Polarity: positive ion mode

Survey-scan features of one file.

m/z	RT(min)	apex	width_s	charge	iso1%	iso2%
1741.466	3.80	3.7e2	2	1	76	30
580.157	3.80	2.4e2	6	-	-	-
563.151	3.80	2.0e2	3	-	-	-
613.157	3.81	2.3e2	5	1	24	-
579.149	3.81	2.0e2	4	-	-	-
293.127	3.81	1.0e2	3	-	-	-
608.117	3.81	8.5e1	6	-	-	-
727.222	3.84	8.5e1	3	-	-	-
408.188	3.85	2.1e2	3	-	-	-
634.075	3.86	6.1e1	3	-	-	-
245.196	3.86	1.8e2	3	-	-	-
566.168	3.88	2.4e3	3	1	25	5
1145.315	3.88	2.1e2	2	1	60	20
233.093	3.90	8.9e1	3	-	-	-
615.177	3.92	6.3e1	3	-	-	-
385.143	3.92	6.1e1	3	-	-	-
612.177	3.92	3.0e3	4	1	25	5
449.119	3.92	2.3e2	3	-	-	-
643.165	3.92	1.5e2	3	-	-	-
664.089	3.92	1.2e2	4	-	-	-
665.093	3.92	1.2e2	4	1	28	-
1274.241	3.92	8.7e1	3	-	-	-
1221.333	3.93	2.2e2	3	-	-	-
610.165	3.93	2.0e2	3	-	-	-
609.162	3.93	1.4e2	4	-	-	-
209.163	3.93	7.4e1	4	-	-	-
515.151	3.94	1.6e2	3	-	-	-
757.227	3.97	9.6e1	4	-	-	-
727.221	3.97	2.1e2	3	1	48	-
291.185	3.98	9.0e1	3	-	-	-
595.178	4.00	3.2e2	3	1	39	13
337.066	4.01	2.4e2	4	1	18	-
610.273	4.02	7.0e1	2	-	-	-
652.824	4.03	7.5e1	3	2	118	-
141.965	4.03	7.0e1	10	1	8	-
1693.471	4.05	3.7e2	4	1	120	-
1182.236	4.05	1.0e2	2	-	-	-
1747.393	4.05	7.3e1	3	-	-	-
566.168	4.06	4.2e3	4	1	23	4
1129.324	4.06	4.5e2	3	1	61	24
547.156	4.06	4.2e2	4	1	31	-
565.737	4.06	1.6e2	3	-	-	-
245.195	4.06	1.6e2	2	-	-	-
956.144	4.08	8.2e1	4	1	89	-
1294.230	4.08	7.6e1	3	1	96	-
340.081	4.08	8.5e2	4	-	-	-
341.093	4.08	1.8e2	5	-	-	-
677.150	4.08	1.1e2	4	-	-	-
730.063	4.09	1.6e2	3	1	65	-
727.220	4.09	1.2e2	5	1	38	-
1069.147	4.09	8.9e1	4	-	-	-
611.177	4.10	2.0e2	3	1	29	-
449.112	4.12	2.2e3	2	-	-	-
450.123	4.12	6.1e2	3	1	25	-
151.046	4.12	7.0e1	4	-	-	-
773.207	4.14	8.2e1	3	1	25	-
565.140	4.16	6.2e3	2	-	-	-
566.169	4.16	2.9e3	4	1	23	6
547.157	4.16	3.0e2	4	1	35	9
1129.315	4.16	2.0e2	3	1	56	-
1693.475	4.16	1.3e2	2	-	-	-
159.109	4.19	7.2e1	4	-	-	-
611.177	4.20	7.1e1	9	-	-	-
595.177	4.22	2.0e3	3	-	-	-
236.190	4.26	4.6e2	4	-	-	-
596.182	4.29	3.4e3	3	1	25	6
433.124	4.29	3.9e2	4	-	-	-
648.091	4.29	1.8e2	4	-	-	-
649.097	4.29	1.4e2	4	1	37	28
1242.256	4.29	1.2e2	3	1	89	-
434.135	4.29	9.3e1	3	-	-	-
617.165	4.30	6.3e1	5	-	-	-
480.234	4.34	7.6e2	3	1	28	-
141.965	4.35	7.0e1	6	-	-	-
337.069	4.38	9.4e1	3	-	-	-
758.212	4.39	3.2e3	3	1	26	7
756.198	4.39	8.0e1	4	-	-	-
1513.417	4.39	7.8e1	2	-	-	-
787.220	4.41	6.5e3	4	1	39	12
1411.412	4.41	8.6e1	3	-	-	-
1573.438	4.41	7.5e1	3	1	107	-
626.192	4.42	2.9e3	3	1	25	6
482.248	4.42	8.1e2	3	1	27	6
819.207	4.42	1.1e2	4	-	-	-
678.098	4.42	8.7e1	4	-	-	-
679.110	4.42	8.0e1	3	-	-	-
801.194	4.42	7.0e1	5	-	-	-
219.107	4.43	6.1e1	3	-	-	-
535.155	4.45	6.7e2	4	1	27	-
480.233	4.46	6.5e2	3	1	31	-
579.184	4.48	1.0e2	4	-	-	-
482.249	4.51	5.5e2	3	-	-	-
801.229	4.52	8.8e1	4	-	-	-
653.155	4.52	7.4e1	3	-	-	-
683.156	4.52	7.9e2	3	1	31	-
596.177	4.53	1.1e2	13	1	27	-
279.177	4.54	9.4e1	3	-	-	-
433.122	4.56	6.4e2	3	1	27	-
141.964	4.56	7.1e1	12	-	-	-
579.183	4.58	6.5e1	4	-	-	-
788.225	4.58	6.4e1	4	-	-	-
342.228	4.62	6.2e1	3	-	-	-
347.179	4.63	1.0e2	3	-	-	-
339.079	4.63	6.8e2	3	-	-	-
340.087	4.64	1.3e2	3	-	-	-
503.202	4.65	7.6e2	3	1	29	-
341.148	4.65	1.8e2	3	1	27	-
669.182	4.65	7.8e1	3	-	-	-
757.211	4.66	6.4e2	3	1	37	12
311.139	4.66	2.1e2	3	-	-	-
323.142	4.66	1.3e2	4	-	-	-
358.150	4.66	6.2e1	5	-	-	-
788.233	4.67	9.5e1	3	-	-	-
787.220	4.68	2.3e2	4	-	-	-
609.193	4.68	7.6e1	3	-	-	-
147.049	4.68	3.0e2	3	-	-	-
165.061	4.68	8.0e1	4	-	-	-
463.133	4.71	4.7e2	3	1	25	-
449.118	4.73	5.2e2	4	-	-	-
339.080	4.74	3.1e2	4	-	-	-
655.198	4.74	1.4e2	4	-	-	-
479.132	4.76	6.9e1	4	1	28	-
321.071	4.77	2.6e2	4	-	-	-
147.050	4.84	1.4e2	3	-	-	-
801.227	4.85	9.8e3	3	-	-	-
802.240	4.85	3.1e3	3	1	28	7
741.211	4.85	7.2e3	4	1	32	9
493.143	4.86	1.2e3	3	1	25	-
331.088	4.86	1.1e3	4	-	-	-
332.096	4.86	2.2e2	3	-	-	-
177.064	4.86	6.9e1	6	-	-	-
771.204	4.87	1.1e4	3	-	-	-
772.229	4.87	4.6e3	4	1	24	6
1541.439	4.87	1.2e2	3	1	65	41
824.158	4.87	8.4e1	4	-	-	-
825.144	4.88	8.4e1	4	1	36	-
347.089	4.90	2.1e2	3	-	-	-
385.140	4.90	1.5e2	4	-	-	-
655.200	4.91	7.9e2	3	1	30	7
509.138	4.91	1.1e2	3	-	-	-
301.084	4.92	9.5e1	3	-	-	-
515.166	4.95	4.2e2	3	-	-	-
207.071	4.95	9.0e1	4	-	-	-
579.188	4.96	8.3e1	4	-	-	-
567.183	4.96	9.2e1	3	-	-	-
355.126	4.96	6.7e1	5	-	-	-
671.201	4.98	2.9e2	4	1	30	11
182.195	4.98	6.9e1	3	-	-	-
595.185	5.00	1.2e2	13	-	-	-
594.284	5.00	1.1e2	15	-	-	-
438.115	5.01	9.8e1	2	-	-	-
639.202	5.03	3.4e3	4	1	33	8
577.169	5.03	1.6e2	9	-	-	-
569.322	5.04	7.7e1	4	-	-	-
655.201	5.05	1.4e2	3	-	-	-
610.198	5.07	7.1e1	4	-	-	-
347.087	5.08	1.5e2	4	1	25	-
509.143	5.08	1.4e2	4	-	-	-
577.166	5.09	9.7e2	4	1	32	-
447.200	5.11	6.4e1	4	-	-	-
741.214	5.12	9.3e2	3	1	39	12
625.189	5.12	6.5e2	3	1	30	-
317.040	5.12	1.8e2	5	-	-	-
569.197	5.13	1.5e2	3	-	-	-
801.235	5.15	2.4e2	3	-	-	-
787.224	5.15	7.7e1	4	1	50	-
771.226	5.17	8.6e2	4	1	41	12
503.208	5.20	7.2e1	3	-	-	-
209.162	5.23	1.0e2	3	-	-	-
353.095	5.23	6.4e2	6	1	23	-
401.170	5.23	6.3e1	6	-	-	-
354.103	5.24	9.7e1	8	-	-	-
859.207	5.25	4.6e2	3	1	37	-
861.226	5.25	8.2e1	4	-	-	-
353.098	5.29	4.3e2	4	-	-	-
493.124	5.29	4.6e3	3	-	-	-
985.279	5.29	2.5e3	3	1	45	16
494.141	5.29	1.8e3	5	-	-	-
495.154	5.29	4.6e2	5	-	-	-
492.135	5.30	1.4e2	5	-	-	-
522.260	5.30	6.8e1	4	-	-	-
1038.189	5.31	1.0e2	3	1	77	36
955.260	5.31	7.8e1	3	-	-	-
463.135	5.32	4.1e2	4	1	26	5
191.150	5.34	9.6e1	3	-	-	-
520.249	5.45	6.7e1	5	-	-	-
720.225	5.45	5.9e1	3	-	-	-
744.229	5.49	1.8e2	4	-	-	-
831.245	5.50	7.5e2	4	1	42	16
493.143	5.50	1.1e3	4	1	24	-
331.090	5.51	1.1e2	3	-	-	-
746.229	5.51	1.0e2	4	-	-	-
719.230	5.52	1.1e3	4	1	36	12
689.219	5.53	1.1e3	4	1	38	11
515.165	5.53	3.8e2	4	1	29	-
754.267	5.53	1.6e2	4	1	51	-
557.175	5.56	5.8e1	3	-	-	-
158.969	5.59	6.7e1	32	-	-	-
659.210	5.62	2.2e2	4	1	40	-
720.243	5.65	7.9e1	6	-	-	-
801.237	5.67	5.6e2	4	1	44	19
567.181	5.68	1.4e2	4	-	-	-
689.220	5.71	1.2e3	4	1	34	10
771.226	5.73	1.3e2	5	-	-	-
213.157	5.76	1.2e2	4	-	-	-
331.089	5.76	7.3e1	4	-	-	-
411.048	5.77	4.3e2	5	1	24	9
213.153	5.77	1.0e2	4	-	-	-
579.147	5.79	2.5e2	4	1	31	11
557.178	5.82	3.9e2	4	1	34	11
211.138	6.00	8.3e1	5	-	-	-
699.204	6.04	3.1e2	4	1	34	-
775.223	6.05	6.5e1	4	-	-	-
659.209	6.07	1.1e2	5	-	-	-
629.143	6.11	6.1e1	5	-	-	-
158.967	6.12	7.1e1	9	-	-	-
689.224	6.13	1.9e2	5	1	41	-
689.225	6.27	1.1e2	5	1	33	-
430.137	6.30	1.1e2	4	-	-	-
179.150	6.30	9.0e1	4	-	-	-
399.215	6.30	6.2e1	5	-	-	-
824.305	6.38	5.9e1	6	1	48	-
761.241	6.38	2.0e3	4	1	38	11
557.175	6.38	9.7e2	5	-	-	-
796.276	6.38	4.4e2	5	1	35	-
801.230	6.38	1.5e2	2	-	-	-
873.198	6.38	1.2e2	6	-	-	-
778.252	6.38	8.4e1	7	-	-	-
556.163	6.38	6.0e1	5	-	-	-
796.283	6.39	3.8e2	6	1	41	-
729.210	6.44	5.9e1	3	-	-	-
158.968	6.53	8.8e1	61	-	-	-
549.318	6.60	7.2e1	5	1	42	-
599.321	6.96	1.0e2	4	-	-	-
497.151	6.98	8.0e1	3	1	32	-
113.970	7.04	6.6e1	76	-	-	-
331.087	7.04	8.7e2	6	1	21	-
527.166	7.07	3.2e2	6	1	28	-
275.206	7.12	8.2e2	6	-	-	-
293.218	7.12	5.7e2	5	1	21	-
710.380	7.12	5.7e2	4	1	71	23
276.213	7.12	2.0e2	4	-	-	-
713.389	7.12	2.0e2	3	1	42	43
351.224	7.13	3.8e2	4	-	-	-
195.144	7.13	2.6e2	5	-	-	-
149.139	7.13	9.8e1	6	1	14	-
352.232	7.13	9.7e1	3	-	-	-
266.071	7.13	8.5e1	8	-	-	-
385.164	7.13	7.7e1	7	-	-	-
679.442	7.13	7.6e1	4	-	-	-
213.157	7.13	6.3e1	4	-	-	-
383.162	7.14	1.3e2	4	-	-	-
497.153	7.17	6.3e1	7	-	-	-
141.965	7.25	1.0e2	120	-	-	-
527.166	7.26	2.1e2	6	1	28	-
158.965	7.26	6.5e1	5	-	-	-
113.968	7.40	5.9e1	27	-	-	-
158.969	7.45	7.9e1	15	-	-	-
165.133	7.48	8.4e1	4	-	-	-
387.174	7.53	6.7e1	5	-	-	-
714.412	7.54	4.9e2	4	1	71	24
295.234	7.54	4.9e2	5	1	24	-
353.239	7.54	2.9e2	10	-	-	-
277.224	7.54	2.7e2	6	-	-	-
149.138	7.54	1.0e2	9	1	15	-
366.161	7.54	9.0e1	7	-	-	-
683.483	7.54	6.5e1	3	1	33	-
195.144	7.55	3.1e2	8	1	20	-
717.418	7.55	1.9e2	4	1	40	37
385.177	7.55	1.0e2	7	-	-	-
307.099	7.55	9.1e1	7	-	-	-
269.090	7.64	1.1e2	4	-	-	-
279.100	7.64	1.0e2	12	-	-	-
119.090	7.64	6.4e1	6	-	-	-
179.145	7.64	5.9e2	11	-	-	-
482.243	7.64	4.9e2	6	1	47	-
161.136	7.64	4.7e2	9	-	-	-
598.326	7.64	2.9e2	4	-	-	-
197.159	7.64	2.2e2	6	-	-	-
599.334	7.64	2.1e2	6	-	-	-
238.074	7.64	1.1e2	11	-	-	-
601.330	7.64	1.1e2	5	-	-	-
485.250	7.64	1.0e2	5	-	-	-
180.154	7.64	1.0e2	9	-	-	-
271.093	7.64	8.9e1	11	-	-	-
483.244	7.65	2.3e2	4	-	-	-
238.071	7.65	1.0e2	6	-	-	-
162.144	7.65	8.8e1	6	-	-	-
137.135	7.65	6.5e1	6	-	-	-
135.122	7.65	6.2e1	7	-	-	-
598.330	7.66	3.0e2	7	-	-	-
601.339	7.66	1.0e2	5	-	-	-
277.228	7.67	1.2e2	3	-	-	-
257.234	7.87	7.6e1	8	-	-	-
549.316	7.88	4.9e2	9	1	36	7
567.323	7.88	2.2e2	8	1	35	-
301.260	7.88	1.2e2	8	-	-	-
607.325	7.88	6.2e1	9	-	-	-
531.308	7.89	9.3e1	8	-	-	-
639.260	7.89	8.7e1	11	-	-	-
638.250	7.90	1.2e2	9	-	-	-
301.263	7.90	1.1e2	15	-	-	-
550.316	8.02	8.9e1	4	-	-	-
158.968	8.05	7.1e1	23	-	-	-
141.965	8.11	1.2e2	88	-	-	-
113.970	8.24	6.6e1	73	-	-	-
158.968	8.40	7.5e1	70	-	-	-
432.248	9.00	1.8e2	19	-	-	-
404.219	9.01	1.5e2	9	-	-	-
105.074	9.01	1.3e2	14	-	-	-
474.264	9.01	1.0e2	11	-	-	-
790.393	9.01	7.0e1	8	-	-	-
387.188	9.01	9.4e2	19	1	27	6
409.173	9.01	1.1e2	20	-	-	-
267.131	9.01	7.7e1	15	-	-	-
466.235	9.02	1.3e2	9	-	-	-
121.071	9.04	8.1e1	13	-	-	-
418.231	9.06	1.3e2	9	-	-	-
141.966	9.15	1.0e2	33	-	-	-
418.238	9.17	1.2e2	6	-	-	-
418.231	9.21	1.3e2	7	-	-	-
466.233	9.24	6.9e1	8	-	-	-
418.238	9.25	1.3e2	6	-	-	-
158.967	9.39	6.0e1	9	-	-	-
158.970	9.50	6.6e1	9	-	-	-
141.966	9.69	9.7e1	11	-	-	-
158.969	9.75	6.7e1	17	-	-	-
113.970	9.88	6.5e1	122	-	-	-
141.966	10.17	9.1e1	54	-	-	-
699.363	10.17	6.2e1	4	-	-	-
694.415	10.21	8.3e1	14	-	-	-
659.378	10.21	6.2e1	9	-	-	-
497.319	10.23	6.3e1	11	-	-	-
520.304	10.35	1.0e2	9	-	-	-
335.266	10.44	7.7e1	8	-	-	-
353.280	10.47	2.9e2	9	1	28	-
694.414	10.49	1.4e2	9	-	-	-
699.377	10.49	1.1e2	10	1	51	-
335.271	10.49	7.4e1	5	1	31	-
659.377	10.49	6.1e1	4	-	-	-
730.302	10.49	1.0e2	9	1	64	-
476.290	10.56	2.6e2	11	1	32	-
518.334	10.64	9.0e2	11	1	33	-
277.225	10.87	1.8e2	11	-	-	-
141.964	10.87	7.5e1	16	-	-	-
505.265	10.99	7.7e1	5	-	-	-
333.254	11.02	2.4e2	24	1	24	-
479.313	11.12	9.7e1	5	-	-	-
277.228	11.13	1.3e2	5	-	-	-
141.969	11.14	7.4e1	10	-	-	-
141.966	11.25	7.0e1	23	-	-	-
505.268	11.27	7.6e1	13	-	-	-
523.301	11.28	6.2e1	11	-	-	-
487.260	11.30	1.6e2	24	-	-	-
335.269	11.34	1.6e2	20	1	32	-
478.303	11.36	7.6e2	10	1	28	6
469.245	11.36	6.9e1	8	-	-	-
579.298	11.40	1.6e2	24	1	30	-
452.260	11.41	7.6e1	8	-	-	-
520.347	11.42	2.2e3	10	1	30	-
537.318	11.48	1.1e2	4	-	-	-
353.279	11.49	2.2e2	8	1	27	-
487.254	11.50	1.0e2	5	-	-	-
537.315	11.52	1.1e2	6	1	39	-
337.285	11.54	8.5e1	9	-	-	-
333.252	11.57	6.5e1	9	-	-	-
337.281	11.63	6.3e1	3	-	-	-
353.280	11.64	1.3e2	10	-	-	-
335.272	11.64	1.2e2	6	-	-	-
279.243	11.64	7.2e1	8	-	-	-
335.274	11.73	7.3e1	12	-	-	-
141.965	11.75	6.1e1	5	-	-	-
496.351	11.78	6.2e1	6	-	-	-
141.969	11.85	6.9e1	25	-	-	-
522.301	11.86	7.0e1	5	-	-	-
528.421	11.91	6.7e1	10	1	50	-
484.398	11.92	1.2e2	17	1	31	-
440.371	11.95	1.2e2	18	1	39	-
401.300	11.96	1.8e2	13	-	-	-
396.345	11.97	1.1e2	7	1	21	-
379.320	11.97	1.1e2	6	-	-	-
410.359	11.97	9.1e1	10	-	-	-
366.338	11.97	8.8e1	14	-	-	-
335.285	11.97	2.0e2	18	-	-	-
445.328	11.97	1.0e2	6	1	26	-
380.342	11.98	1.0e2	10	-	-	-
424.373	11.98	7.7e1	7	-	-	-
141.964	11.98	6.1e1	8	-	-	-
357.274	11.99	1.4e2	17	1	25	-
366.332	11.99	9.2e1	3	-	-	-
454.308	12.01	1.6e2	6	-	-	-
415.312	12.06	5.9e1	7	1	24	-
498.389	12.07	5.9e1	7	-	-	-
454.303	12.08	1.1e2	7	-	-	-
496.352	12.11	5.5e2	18	1	26	-
424.374	12.12	6.4e1	4	-	-	-
410.361	12.13	7.3e1	8	1	35	-
396.347	12.15	7.0e1	7	-	-	-
445.327	12.15	6.6e1	2	-	-	-
366.332	12.19	8.1e1	3	-	-	-
